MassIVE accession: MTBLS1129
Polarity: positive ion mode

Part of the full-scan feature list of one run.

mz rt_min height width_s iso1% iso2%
936.563 4.03 1.5e4 2 - -
701.188 4.03 1.1e4 2 - -
708.912 4.03 1.0e4 2 - -
573.730 4.03 1.0e4 2 - -
708.174 4.03 9.5e3 2 - -
559.553 4.03 9.4e3 2 - -
571.130 4.03 9.2e3 1 - -
572.731 4.03 8.5e3 1 - -
692.419 4.03 7.6e3 3 - -
697.656 4.03 7.0e3 1 - -
715.949 4.04 5.4e4 2 123 -
577.959 4.04 4.4e4 2 - -
948.582 4.04 3.8e4 2 142 -
716.702 4.04 3.7e4 2 - -
576.966 4.04 2.8e4 3 - -
578.951 4.04 2.5e4 2 - -
573.951 4.04 2.4e4 1 - -
574.352 4.04 2.2e4 2 - -
570.529 4.04 1.8e4 2 - -
591.140 4.04 1.3e4 1 - -
581.535 4.04 1.2e4 1 - -
570.329 4.04 1.1e4 2 - -
708.661 4.04 1.1e4 1 72 -
582.533 4.04 9.7e3 2 - -
712.917 4.04 9.1e3 1 - -
710.166 4.04 7.5e3 1 - -
574.728 4.04 7.0e3 1 - -
571.928 4.04 6.8e3 1 - -
567.128 4.04 6.5e3 1 - -
578.754 4.04 5.4e4 2 - -
717.187 4.04 5.1e4 3 111 -
573.158 4.04 3.2e4 2 - -
574.156 4.04 3.2e4 2 - -
579.547 4.04 3.1e4 1 - -
717.940 4.04 3.0e4 2 102 -
950.237 4.04 2.8e4 2 135 -
573.362 4.04 2.5e4 2 - -
579.332 4.04 2.1e4 2 43 -
952.223 4.04 1.8e4 2 - -
568.358 4.04 1.3e4 2 - -
574.931 4.04 1.3e4 2 - -
836.079 4.04 1.1e4 3 - -
719.668 4.04 1.0e4 2 94 -
579.134 4.04 1.0e4 1 - -
719.915 4.04 9.4e3 2 - -
721.670 4.04 8.6e3 1 115 -
575.933 4.04 8.5e3 1 - -
272.936 4.04 7.1e3 4 - -
726.955 4.05 6.0e4 2 122 -
586.764 4.05 5.5e4 2 - -
729.689 4.05 4.3e4 2 - -
963.259 4.05 4.3e4 2 151 -
585.775 4.05 4.1e4 2 - -
581.968 4.05 3.6e4 2 - -
582.956 4.05 3.5e4 2 - -
964.912 4.05 3.5e4 1 138 -
718.684 4.05 3.3e4 2 - -
728.946 4.05 3.1e4 2 - -
583.160 4.05 2.7e4 2 - -
587.757 4.05 2.7e4 2 - -
582.166 4.05 2.4e4 2 - -
588.540 4.05 2.4e4 2 - -
581.764 4.05 2.2e4 2 - -
722.949 4.05 2.2e4 2 - -
966.893 4.05 1.9e4 2 - -
575.150 4.05 1.7e4 1 - -
721.423 4.05 1.4e4 2 - -
967.229 4.05 1.3e4 2 - -
582.366 4.05 1.3e4 1 - -
587.937 4.05 1.2e4 2 - -
589.138 4.05 1.2e4 2 - -
722.693 4.05 1.2e4 1 - -
588.736 4.05 1.1e4 1 - -
592.336 4.05 9.4e3 2 - -
579.932 4.05 9.1e3 1 - -
583.534 4.05 8.5e3 2 - -
977.936 4.05 5.0e4 2 149 -
590.771 4.05 4.6e4 2 - -
591.762 4.05 4.3e4 2 55 -
979.589 4.05 3.8e4 2 136 -
596.566 4.05 3.7e4 2 - -
591.560 4.05 3.4e4 1 - -
597.147 4.05 3.4e4 3 - -
740.446 4.05 3.2e4 3 96 -
729.943 4.05 2.9e4 2 - -
590.569 4.05 2.8e4 1 - -
597.347 4.05 2.4e4 2 - -
595.767 4.05 2.2e4 2 - -
600.145 4.05 1.7e4 2 - -
734.203 4.05 1.7e4 2 - -
499.802 4.05 1.6e4 1 - -
741.680 4.05 1.4e4 1 - -
580.754 4.05 1.2e4 2 - -
730.921 4.05 1.1e4 2 - -
732.425 4.05 9.6e3 1 - -
499.146 4.05 9.5e3 1 - -
491.639 4.05 7.8e3 1 - -
730.427 4.05 7.8e3 1 - -
593.339 4.05 7.2e3 1 - -
600.364 4.06 3.6e4 2 - -
608.753 4.06 2.9e4 1 - -
596.947 4.06 2.9e4 2 35 -
744.956 4.06 2.6e4 3 - -
506.318 4.06 2.2e4 2 - -
589.360 4.06 1.9e4 1 - -
741.927 4.06 1.7e4 1 - -
580.554 4.06 1.7e4 1 - -
981.569 4.06 1.7e4 2 - -
599.148 4.06 1.5e4 2 - -
596.745 4.06 1.4e4 2 - -
597.545 4.06 1.3e4 1 - -
982.882 4.06 1.1e4 1 - -
745.463 4.06 1.0e4 1 - -
496.139 4.06 1.0e4 1 - -
601.946 4.06 8.9e3 1 - -
599.580 4.06 5.1e4 2 - -
600.572 4.06 5.0e4 2 - -
992.611 4.06 5.0e4 2 168 -
599.779 4.06 4.5e4 2 - -
750.960 4.06 4.3e4 2 78 -
605.949 4.06 4.2e4 2 - -
740.697 4.06 4.1e4 3 - -
994.266 4.06 3.8e4 2 158 -
599.377 4.06 3.3e4 2 - -
606.151 4.06 3.1e4 2 - -
605.748 4.06 3.0e4 2 41 -
506.973 4.06 2.5e4 1 - -
606.352 4.06 2.2e4 2 - -
601.348 4.06 1.9e4 2 61 -
752.192 4.06 1.9e4 2 74 -
605.551 4.06 1.8e4 2 - -
997.893 4.06 1.7e4 2 - -
754.185 4.06 1.7e4 2 - -
752.940 4.06 1.7e4 1 - -
503.646 4.06 1.5e4 1 - -
745.217 4.06 1.5e4 2 - -
995.916 4.06 1.3e4 1 - -
602.549 4.06 1.1e4 1 - -
760.727 4.07 5.5e4 2 - -
609.369 4.07 5.2e4 2 - -
762.702 4.07 5.1e4 1 - -
751.702 4.07 4.5e4 2 - -
513.654 4.07 4.0e4 2 - -
514.480 4.07 3.4e4 2 - -
613.378 4.07 3.4e4 2 - -
614.553 4.07 3.0e4 2 56 61
514.312 4.07 2.8e4 2 115 -
603.576 4.07 2.8e4 3 - -
513.823 4.07 2.7e4 2 - -
614.953 4.07 2.5e4 2 - -
617.758 4.07 2.3e4 2 - -
616.756 4.07 2.3e4 2 - -
510.646 4.07 2.2e4 2 - -
765.446 4.07 2.1e4 1 - -
763.946 4.07 2.1e4 1 - -
615.156 4.07 2.0e4 2 - -
608.950 4.07 1.9e4 2 - -
757.204 4.07 1.9e4 1 - -
507.976 4.07 1.8e4 2 - -
507.803 4.07 1.6e4 2 - -
847.119 4.07 1.6e4 3 - -
511.812 4.07 1.6e4 1 - -
757.457 4.07 1.5e4 2 - -
504.303 4.07 1.5e4 2 - -
763.691 4.07 1.5e4 1 - -
610.754 4.07 1.5e4 2 - -
618.379 4.07 4.8e4 1 - -
521.654 4.07 4.5e4 2 59 -
608.178 4.07 3.5e4 2 - -
612.383 4.07 3.3e4 2 - -
513.481 4.07 2.7e4 2 - -
622.184 4.07 2.7e4 1 - -
766.971 4.07 2.6e4 2 - -
518.322 4.07 2.5e4 2 - -
515.142 4.07 2.5e4 2 - -
607.170 4.07 2.4e4 1 - -
626.561 4.07 2.4e4 2 61 -
511.646 4.07 2.3e4 2 - -
462.270 4.07 2.3e4 2 - -
614.355 4.07 2.0e4 2 - -
521.325 4.07 2.0e4 2 - -
517.503 4.07 1.9e4 1 - -
767.230 4.07 1.7e4 1 - -
554.245 4.07 1.7e4 2 - -
517.326 4.07 1.7e4 1 - -
765.695 4.07 1.6e4 1 - -
512.998 4.07 1.3e4 1 - -
505.975 4.07 1.3e4 1 - -
773.709 4.08 5.5e4 2 - -
520.990 4.08 5.4e4 2 - -
622.982 4.08 5.2e4 2 - -
618.179 4.08 4.9e4 2 - -
772.975 4.08 4.8e4 2 - -
617.386 4.08 4.5e4 2 - -
521.820 4.08 4.2e4 2 62 -
518.155 4.08 4.0e4 2 - -
773.962 4.08 3.8e4 2 - -
623.359 4.08 3.6e4 3 - -
527.671 4.08 3.6e4 2 - -
623.758 4.08 3.4e4 2 - -
525.324 4.08 3.1e4 2 - -
635.568 4.08 2.6e4 2 - -
520.164 4.08 2.5e4 2 - -
774.215 4.08 2.4e4 1 - -
776.450 4.08 2.2e4 2 - -
774.950 4.08 2.1e4 2 - -
522.816 4.08 2.1e4 2 - -
846.947 4.08 2.0e4 3 87 -
623.160 4.08 2.0e4 2 - -
776.195 4.08 2.0e4 1 - -
778.229 4.08 1.6e4 1 - -
519.799 4.08 1.4e4 1 - -
626.982 4.08 5.7e4 2 - -
784.719 4.08 4.9e4 2 - -
528.989 4.08 4.8e4 2 60 -
525.493 4.08 4.7e4 2 - -
527.512 4.08 4.3e4 2 - -
520.823 4.08 3.9e4 2 113 -
635.987 4.08 3.9e4 2 - -
621.189 4.08 3.6e4 3 - -
619.179 4.08 3.6e4 2 - -
529.987 4.08 3.6e4 2 - -
529.817 4.08 3.4e4 1 - -
632.565 4.08 3.3e4 2 - -
626.393 4.08 2.9e4 1 - -
635.367 4.08 2.9e4 2 61 -
615.776 4.08 2.8e4 1 - -
606.969 4.08 2.5e4 2 - -
632.764 4.08 2.3e4 1 - -
787.206 4.08 2.3e4 1 - -
520.652 4.08 2.3e4 3 - -
642.972 4.08 2.0e4 2 - -
785.955 4.08 1.7e4 1 - -
634.166 4.08 1.5e4 2 - -
631.961 4.08 1.5e4 2 - -
786.207 4.08 1.3e4 1 - -
635.790 4.09 5.8e4 1 - -
793.748 4.09 5.7e4 2 - -
532.828 4.09 5.3e4 2 - -
535.015 4.09 5.0e4 2 - -
794.986 4.09 5.0e4 2 - -
532.662 4.09 4.7e4 2 90 -
795.722 4.09 4.4e4 2 52 -
533.656 4.09 4.1e4 2 - -
632.363 4.09 3.9e4 2 - -
629.991 4.09 3.7e4 2 - -
536.827 4.09 3.6e4 1 124 -
534.674 4.09 3.4e4 2 86 -
641.372 4.09 3.3e4 2 - -
532.012 4.09 3.2e4 2 - -
795.469 4.09 3.2e4 2 125 -
624.582 4.09 3.2e4 2 - -
526.319 4.09 3.1e4 2 65 -
532.170 4.09 3.0e4 2 - -
651.781 4.09 2.6e4 2 - -
798.466 4.09 2.5e4 2 - -
796.965 4.09 2.4e4 1 - -
628.183 4.09 2.3e4 2 - -
634.366 4.09 2.3e4 2 - -
642.581 4.09 2.2e4 2 - -
527.334 4.09 2.1e4 2 - -
643.170 4.09 2.1e4 1 - -
644.172 4.09 1.8e4 2 - -
797.211 4.09 1.8e4 1 - -
651.579 4.09 1.7e4 2 - -
527.146 4.09 1.7e4 1 - -
640.769 4.09 1.6e4 1 - -
531.156 4.09 1.5e4 1 - -
643.803 4.09 5.7e4 1 - -
643.604 4.09 5.4e4 2 - -
543.338 4.09 5.2e4 2 - -
805.993 4.09 5.0e4 2 - -
536.010 4.09 4.7e4 2 - -
542.019 4.09 4.5e4 2 114 -
644.795 4.09 4.2e4 1 - -
638.801 4.09 4.2e4 3 - -
539.516 4.09 4.1e4 2 - -
641.185 4.09 3.9e4 1 - -
537.327 4.09 3.8e4 2 - -
644.393 4.09 3.8e4 1 - -
640.971 4.09 3.7e4 2 - -
653.180 4.09 3.3e4 2 - -
539.672 4.09 3.0e4 2 - -
636.992 4.09 2.9e4 1 - -
540.662 4.09 2.6e4 1 - -
652.981 4.09 2.5e4 1 - -
641.570 4.09 2.4e4 1 - -
651.978 4.09 2.4e4 1 - -
807.227 4.09 2.3e4 1 - -
540.812 4.09 2.2e4 1 - -
533.492 4.09 2.2e4 2 - -
799.988 4.09 1.9e4 2 - -
538.662 4.09 1.7e4 2 - -
758.459 4.09 1.7e4 2 - -
816.251 4.10 6.0e4 2 116 -
652.606 4.10 5.9e4 1 - -
653.399 4.10 5.4e4 2 - -
546.679 4.10 5.4e4 2 - -
544.171 4.10 5.1e4 2 - -
658.199 4.10 5.0e4 2 - -
539.998 4.10 4.9e4 2 - -
817.736 4.10 4.8e4 2 - -
540.995 4.10 4.7e4 2 - -
647.608 4.10 4.6e4 2 - -
541.165 4.10 4.4e4 2 - -
544.495 4.10 4.0e4 2 98 -
806.483 4.10 4.0e4 2 - -
546.847 4.10 3.8e4 2 - -
660.785 4.10 3.7e4 1 58 -
650.177 4.10 3.7e4 2 - -
551.667 4.10 3.6e4 2 - -
649.775 4.10 3.5e4 2 - -
817.992 4.10 3.3e4 1 - -
658.383 4.10 2.6e4 2 - -
650.379 4.10 2.5e4 2 - -
555.319 4.10 2.5e4 2 - -
645.370 4.10 2.4e4 2 - -
551.506 4.10 5.6e4 1 - -
549.347 4.10 4.4e4 2 67 -
658.583 4.10 4.4e4 2 - -
548.332 4.10 4.4e4 2 73 -
542.673 4.10 4.3e4 2 - -
665.220 4.10 4.2e4 2 - -
658.783 4.10 4.2e4 2 - -
642.192 4.10 4.2e4 1 - -
828.004 4.10 4.0e4 2 - -
658.983 4.10 4.0e4 2 - -
548.164 4.10 4.0e4 1 91 -
662.405 4.10 3.7e4 2 - -
546.521 4.10 2.9e4 2 107 -
545.668 4.10 2.8e4 2 - -
820.479 4.10 2.7e4 2 - -
654.179 4.10 2.6e4 1 - -
559.822 4.10 2.5e4 1 - -
553.672 4.10 2.5e4 2 - -
535.328 4.10 2.3e4 2 - -
659.182 4.10 2.2e4 1 - -
810.997 4.10 1.9e4 2 156 -
659.380 4.10 1.8e4 1 - -
604.369 4.10 1.8e4 2 - -
559.338 4.11 5.8e4 2 64 -
827.252 4.11 5.7e4 2 147 -
662.204 4.11 5.6e4 2 - -
838.258 4.11 5.2e4 2 131 -
661.207 4.11 5.1e4 2 - -
826.010 4.11 5.0e4 2 - -
661.416 4.11 4.8e4 2 - -
667.588 4.11 4.5e4 2 - -
667.387 4.11 4.4e4 3 - -
667.789 4.11 4.3e4 2 - -
650.998 4.11 3.7e4 1 - -
656.411 4.11 3.6e4 2 - -
828.995 4.11 3.3e4 1 - -
562.823 4.11 3.0e4 2 76 -
661.985 4.11 2.9e4 2 - -
549.161 4.11 2.6e4 2 - -
669.588 4.11 2.6e4 2 - -
556.323 4.11 2.5e4 2 - -
560.825 4.11 2.5e4 2 - -
669.387 4.11 2.3e4 1 - -
668.990 4.11 2.2e4 1 - -
564.684 4.12 5.8e4 3 - -
562.527 4.12 5.5e4 1 - -
566.845 4.12 5.4e4 2 - -
837.017 4.12 5.4e4 2 136 -
561.353 4.12 5.1e4 2 90 -
670.220 4.12 4.9e4 2 - -
676.393 4.12 4.8e4 2 60 54
674.021 4.12 4.3e4 2 67 -
675.813 4.12 4.2e4 2 - -
671.008 4.12 4.1e4 2 - -
560.172 4.12 3.7e4 2 - -
679.415 4.12 3.6e4 8 - -
562.676 4.12 3.5e4 2 139 -
676.191 4.12 3.4e4 1 - -
671.211 4.12 3.3e4 1 - -
567.327 4.12 2.8e4 2 - -
679.596 4.12 2.8e4 1 - -
568.327 4.12 2.6e4 1 - -
556.024 4.12 2.6e4 2 - -
839.499 4.12 2.4e4 1 - -
571.365 4.12 5.9e4 2 68 -
678.822 4.12 5.1e4 1 - -
569.030 4.12 4.9e4 2 41 -
670.014 4.12 4.8e4 2 - -
849.267 4.12 4.7e4 2 - -
570.679 4.12 4.7e4 3 - -
848.023 4.12 4.6e4 2 - -
567.682 4.12 4.3e4 2 - -
679.814 4.12 4.0e4 2 - -
685.198 4.12 3.9e4 2 - -
560.345 4.12 3.8e4 3 - -
850.758 4.12 3.5e4 2 - -
577.333 4.12 3.2e4 2 - -
682.830 4.12 3.1e4 2 - -
563.669 4.12 2.9e4 2 - -
574.828 4.12 2.4e4 1 - -
680.395 4.12 1.9e4 2 - -
860.773 4.13 5.8e4 2 - -
859.034 4.13 4.4e4 2 146 -
